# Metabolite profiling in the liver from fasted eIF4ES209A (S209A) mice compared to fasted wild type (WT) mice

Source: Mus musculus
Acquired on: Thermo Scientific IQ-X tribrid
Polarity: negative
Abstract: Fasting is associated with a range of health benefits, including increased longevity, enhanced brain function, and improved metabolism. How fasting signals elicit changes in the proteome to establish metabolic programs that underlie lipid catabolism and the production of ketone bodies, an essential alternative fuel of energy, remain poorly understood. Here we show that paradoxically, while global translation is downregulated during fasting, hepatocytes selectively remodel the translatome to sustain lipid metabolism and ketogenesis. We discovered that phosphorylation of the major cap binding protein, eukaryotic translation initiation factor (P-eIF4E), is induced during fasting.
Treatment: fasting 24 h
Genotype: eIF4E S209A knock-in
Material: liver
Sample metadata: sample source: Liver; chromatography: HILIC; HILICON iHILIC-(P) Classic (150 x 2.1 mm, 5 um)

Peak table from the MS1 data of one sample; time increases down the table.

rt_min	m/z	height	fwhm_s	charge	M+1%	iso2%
5.70	241.108	9.1e3	16	-	-	-
5.70	223.074	8.9e3	6	-	-	-
5.70	217.096	8.9e3	9	-	-	-
5.70	132.872	7.5e3	15	-	-	-
5.72	205.083	1.1e5	12	1	9	-
5.72	204.999	2.6e4	11	-	-	-
5.72	162.023	1.9e4	8	-	-	-
5.72	242.991	1.8e4	11	-	-	-
5.72	198.088	1.7e4	9	-	-	-
5.72	216.089	1.4e4	8	-	-	-
5.72	192.051	1.2e4	9	-	-	-
5.72	226.979	1.2e4	12	-	-	-
5.72	259.119	9.4e3	6	-	-	-
5.75	117.019	6.4e4	20	-	-	-
5.75	133.014	6.2e4	12	-	-	-
5.75	189.040	5.9e4	9	-	-	-
5.75	246.109	5.4e4	9	-	-	-
5.75	195.051	4.5e4	15	-	-	-
5.75	201.088	4.1e4	8	-	-	-
5.75	242.103	3.5e4	11	-	-	-
5.75	172.001	3.1e4	11	-	-	-
5.75	321.130	3.0e4	8	-	-	-
5.75	116.983	2.7e4	12	-	-	-
5.75	124.007	2.6e4	6	-	-	-
5.75	236.060	2.4e4	8	-	-	-
5.75	206.031	2.2e4	17	-	-	-
5.75	190.072	1.9e4	8	-	-	-
5.75	196.048	1.4e4	6	-	-	-
5.75	222.044	1.3e4	6	-	-	-
5.75	260.089	1.3e4	8	-	-	-
5.75	96.922	1.3e4	8	-	-	-
5.75	160.025	1.2e4	8	-	-	-
5.75	202.083	9.4e3	11	-	-	-
5.75	124.988	8.9e3	6	-	-	-
5.75	261.055	8.7e3	14	-	-	-
5.75	243.146	8.4e3	6	-	-	-
5.77	92.928	1.3e5	8	-	-	-
5.77	259.130	1.1e5	8	1	10	11
5.77	269.055	1.0e5	6	-	-	-
5.77	94.925	9.3e4	8	-	-	-
5.77	146.082	8.9e4	6	-	-	-
5.77	71.014	8.0e4	17	-	-	-
5.77	112.988	5.5e4	19	-	-	-
5.77	250.072	5.3e4	6	-	-	-
5.77	196.065	5.3e4	17	-	-	-
5.77	78.959	5.3e4	6	-	-	-
5.77	170.997	5.1e4	14	-	-	-
5.77	132.946	5.0e4	6	-	-	-
5.77	300.039	4.9e4	15	-	-	-
5.77	242.115	4.7e4	8	-	-	-
5.77	202.120	4.6e4	8	-	-	-
5.77	159.066	4.6e4	9	-	-	-
5.77	208.935	4.3e4	6	-	-	-
5.77	312.999	4.1e4	8	-	-	-
5.77	226.012	3.9e4	17	1	19	34
5.77	298.060	3.8e4	17	-	-	-
5.77	194.906	3.7e4	6	-	-	-
5.77	166.018	3.7e4	8	-	-	-
5.77	229.072	3.3e4	28	-	-	-
5.77	118.051	3.3e4	8	-	-	-
5.77	190.036	3.1e4	9	-	-	-
5.77	271.052	3.1e4	6	-	-	-
5.77	417.180	2.9e4	11	1	32	29
5.77	215.033	2.8e4	8	-	-	-
5.77	290.088	2.8e4	6	-	-	-
5.77	233.078	2.8e4	6	-	-	-
5.77	188.093	2.8e4	8	-	-	-
5.77	153.092	2.7e4	6	-	-	-
5.77	302.161	2.6e4	8	-	-	-
5.77	88.004	2.3e4	54	-	-	-
5.77	302.066	2.2e4	8	-	-	-
5.77	82.961	2.1e4	8	-	-	-
5.77	272.993	2.0e4	6	-	-	-
5.77	215.092	2.0e4	25	-	-	-
5.77	108.902	2.0e4	11	-	-	-
5.77	463.150	2.0e4	6	-	-	-
5.77	227.007	1.9e4	17	-	-	-
5.77	171.006	1.8e4	8	-	-	-
5.77	150.042	1.7e4	6	-	-	-
5.77	99.926	1.7e4	8	-	-	-
5.77	143.046	1.6e4	6	-	-	-
5.77	327.181	1.6e4	15	-	-	-
5.77	129.023	1.6e4	22	-	-	-
5.77	245.114	1.5e4	6	-	-	-
5.77	173.016	1.5e4	8	-	-	-
5.77	130.015	1.4e4	11	-	-	-
5.77	227.009	1.4e4	17	-	-	-
5.77	172.061	1.3e4	9	-	-	-
5.77	247.014	1.3e4	6	-	-	-
5.77	110.899	1.3e4	14	-	-	-
5.77	245.007	1.1e4	19	-	-	-
5.77	211.039	1.1e4	12	-	-	-
5.77	227.104	1.1e4	6	-	-	-
5.77	195.103	9.6e3	8	-	-	-
5.77	344.028	9.4e3	9	-	-	-
5.77	114.031	9.3e3	6	-	-	-
5.77	304.016	9.0e3	19	-	-	-
5.77	217.030	8.7e3	8	-	-	-
5.77	244.023	8.1e3	6	-	-	-
5.77	224.129	7.7e3	33	-	-	-
5.77	304.063	7.6e3	8	-	-	-
5.77	99.012	7.5e3	14	-	-	-
5.80	258.075	1.2e5	8	-	-	-
5.80	238.049	5.7e4	6	-	-	-
5.80	270.065	5.1e4	9	-	-	-
5.80	260.072	4.2e4	8	-	-	-
5.80	132.030	3.9e4	8	-	-	-
5.80	204.051	3.5e4	8	-	-	-
5.80	274.130	3.3e4	8	-	-	-
5.80	202.072	3.1e4	8	-	-	-
5.80	222.098	1.8e4	8	-	-	-
5.80	151.076	1.8e4	6	-	-	-
5.80	112.972	1.5e4	8	-	-	-
5.80	162.041	1.0e4	19	-	-	-
5.80	216.088	1.0e4	57	-	-	-
5.80	183.024	7.6e3	14	-	-	-
5.80	374.157	7.5e3	8	-	-	-
5.82	167.023	8.9e4	6	-	-	-
5.82	130.023	4.9e4	47	1	16	-
5.82	169.020	3.1e4	8	-	-	-
5.82	114.020	2.6e4	25	-	-	-
5.82	227.002	2.4e4	17	-	-	-
5.82	125.024	1.6e4	9	-	-	-
5.82	129.022	1.5e4	23	-	-	-
5.85	292.140	3.5e4	9	-	-	-
5.85	360.097	2.1e4	6	-	-	-
5.85	134.897	1.5e4	25	-	-	-
5.88	201.077	1.5e4	17	-	-	-
5.90	187.038	1.1e5	8	-	-	-
5.90	189.035	3.7e4	8	-	-	-
5.90	234.098	3.0e4	9	-	-	-
5.90	497.235	2.3e4	8	-	-	-
5.90	278.088	2.1e4	9	-	-	-
5.90	157.087	1.7e4	12	-	-	-
5.90	185.082	1.5e4	26	-	-	-
5.90	351.141	1.3e4	8	-	-	-
5.90	342.134	1.2e4	11	-	-	-
5.90	117.069	9.2e3	8	-	-	-
5.93	366.080	9.9e4	9	1	13	9
5.93	252.066	7.0e4	14	1	9	-
5.93	311.110	2.7e4	8	-	-	-
5.93	267.109	1.9e4	8	-	-	-
5.93	223.798	1.4e4	22	-	-	-
5.93	348.039	1.4e4	6	-	-	-
5.93	245.043	1.3e4	6	-	-	-
5.93	182.536	1.1e4	8	-	-	-
5.93	351.074	1.0e4	11	-	-	-
5.93	221.800	9.8e3	20	-	-	-
5.93	459.202	9.2e3	6	-	-	-
5.93	440.141	9.1e3	6	-	-	-
5.93	230.103	8.2e3	6	-	-	-
5.93	139.033	8.0e3	11	-	-	-
5.93	151.068	7.8e3	6	-	-	-
5.95	128.072	1.1e5	9	1	6	-
5.95	292.167	4.0e4	9	-	-	-
5.95	421.165	3.5e4	9	1	16	-
5.95	162.059	1.1e4	8	-	-	-
5.95	138.023	1.0e4	6	-	-	-
5.95	76.023	8.5e3	8	-	-	-
5.95	123.056	7.9e3	66	-	-	-
5.98	111.020	9.4e4	14	1	6	-
5.98	287.052	8.3e4	9	1	11	-
5.98	325.095	5.8e4	8	-	-	-
5.98	324.098	1.5e4	6	-	-	-
5.98	91.024	7.6e3	42	-	-	-
6.01	274.112	1.0e5	9	1	11	-
6.01	139.984	9.5e4	8	-	-	-
6.01	376.118	3.7e4	9	-	-	-
6.01	239.140	3.3e4	42	-	-	-
6.01	245.114	3.0e4	11	-	-	-
6.01	165.044	2.9e4	9	-	-	-
6.01	168.050	2.8e4	63	-	-	-
6.01	152.996	2.3e4	8	-	-	-
6.01	357.067	2.3e4	8	-	-	-
6.01	165.047	2.1e4	8	-	-	-
6.01	424.579	2.0e4	11	2	34	-
6.01	567.144	1.6e4	6	-	-	-
6.01	165.048	1.6e4	8	-	-	-
6.01	305.050	1.5e4	8	-	-	-
6.01	324.073	1.4e4	11	-	-	-
6.01	494.156	1.4e4	9	-	-	-
6.01	475.095	1.4e4	8	-	-	-
6.01	208.074	1.2e4	9	-	-	-
6.01	264.109	1.1e4	8	-	-	-
6.01	166.058	1.1e4	26	-	-	-
6.01	424.060	8.4e3	6	-	-	-
6.01	232.094	7.5e3	14	-	-	-
6.03	253.086	5.2e4	42	1	10	-
6.03	295.084	3.7e4	8	-	-	-
6.03	194.068	3.7e4	11	-	-	-
6.03	341.197	2.6e4	8	-	-	-
6.03	850.165	2.3e4	11	1	36	-
6.03	116.960	2.2e4	65	-	-	-
6.03	216.015	1.6e4	40	-	-	-
6.03	369.104	1.2e4	8	-	-	-
6.03	170.095	1.0e4	8	-	-	-
6.03	146.025	9.1e3	66	-	-	-
6.03	294.088	9.1e3	6	-	-	-
6.03	309.063	9.0e3	12	-	-	-
6.03	77.014	8.5e3	51	-	-	-
